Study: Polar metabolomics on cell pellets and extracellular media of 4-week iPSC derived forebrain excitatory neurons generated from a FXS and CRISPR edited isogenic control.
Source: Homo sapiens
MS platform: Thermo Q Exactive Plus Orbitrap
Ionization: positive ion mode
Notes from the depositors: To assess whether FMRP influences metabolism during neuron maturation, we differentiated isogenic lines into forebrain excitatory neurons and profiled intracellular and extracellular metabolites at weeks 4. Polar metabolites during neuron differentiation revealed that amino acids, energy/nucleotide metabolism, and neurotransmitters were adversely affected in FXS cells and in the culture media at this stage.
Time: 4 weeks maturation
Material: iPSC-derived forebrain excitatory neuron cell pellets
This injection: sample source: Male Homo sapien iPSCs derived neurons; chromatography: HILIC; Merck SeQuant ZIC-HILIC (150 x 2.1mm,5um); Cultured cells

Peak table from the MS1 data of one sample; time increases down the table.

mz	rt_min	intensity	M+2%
159.077	8.69	2.9e5	-
572.187	8.69	2.8e5	-
184.044	8.69	2.1e5	-
480.654	8.69	1.7e5	-
378.124	8.71	4.8e5	-
264.054	8.71	2.1e5	-
357.008	8.71	1.5e5	-
401.140	8.71	1.3e5	-
74.024	8.73	4.9e5	-
92.037	8.73	3.6e5	-
339.080	8.73	2.4e5	-
157.061	8.73	2.2e5	-
105.045	8.73	1.6e5	-
302.063	8.73	1.5e5	-
449.088	8.76	2.9e5	-
297.588	8.76	2.2e5	-
355.011	8.76	2.0e5	-
284.053	8.76	1.7e5	-
308.579	8.76	1.6e5	-
120.102	8.76	1.1e5	-
284.033	8.78	4.7e5	-
361.075	8.78	4.5e5	-
88.113	8.78	4.1e5	-
340.028	8.78	2.3e5	-
289.051	8.78	1.9e5	-
417.143	8.78	1.9e5	-
138.103	8.78	1.9e5	-
600.284	8.78	1.4e5	-
473.138	8.78	9.6e4	-
298.097	8.78	9.0e4	-
318.177	8.78	8.8e4	-
259.190	8.78	6.9e4	-
178.009	8.80	5.4e5	-
400.148	8.80	3.9e5	-
111.068	8.80	9.5e4	-
358.122	8.83	3.3e5	-
336.140	8.83	3.1e5	-
250.051	8.83	2.9e5	-
178.059	8.83	2.2e5	-
271.104	8.83	1.1e5	-
84.064	8.83	7.4e4	-
184.108	8.83	6.4e4	-
170.129	8.83	5.8e4	-
241.129	8.85	3.1e5	-
439.073	8.85	1.8e5	-
228.037	8.85	1.2e5	-
198.124	8.85	1.1e5	-
270.148	8.85	1.1e5	-
183.991	8.85	9.1e4	-
123.092	8.85	6.4e4	-
164.092	8.85	5.9e4	-
111.044	8.85	5.7e4	-
156.089	8.85	5.1e4	-
417.091	8.88	3.6e5	-
253.023	8.88	9.0e4	-
170.093	8.88	8.4e4	-
161.096	8.88	7.8e4	-
220.133	8.88	6.6e4	-
511.097	8.90	1.6e5	-
209.033	8.90	1.1e5	-
119.090	8.90	1.0e5	-
450.019	8.90	7.3e4	-
301.147	8.90	6.9e4	-
124.044	8.90	6.9e4	-
168.066	8.90	6.6e4	-
235.029	8.90	6.4e4	-
194.085	8.92	2.8e5	-
315.143	8.92	1.7e5	-
606.145	8.92	1.6e5	-
212.052	8.92	1.4e5	-
455.076	8.92	1.3e5	-
212.106	8.92	8.7e4	-
400.244	8.92	8.5e4	-
213.094	8.92	7.3e4	-
249.108	8.92	6.7e4	-
461.035	8.92	6.6e4	-
264.040	8.92	6.1e4	-
124.076	8.92	5.4e4	-
290.020	8.95	5.6e5	-
213.040	8.95	3.4e5	-
343.165	8.95	2.7e5	-
205.082	8.95	1.9e5	-
172.072	8.95	1.9e5	-
700.151	8.95	1.6e5	-
428.178	8.95	1.4e5	-
505.028	8.95	1.2e5	-
845.150	8.95	1.2e5	-
378.071	8.95	1.1e5	-
639.072	8.95	9.6e4	-
343.112	8.95	9.3e4	-
257.153	8.95	9.0e4	-
140.071	8.95	6.4e4	-
431.073	8.95	6.2e4	-
433.151	8.95	4.9e4	-
133.075	8.95	4.6e4	-
245.113	8.97	6.7e5	-
634.115	8.97	4.9e5	-
112.051	8.97	3.9e5	-
656.097	8.97	3.5e5	-
325.102	8.97	2.0e5	-
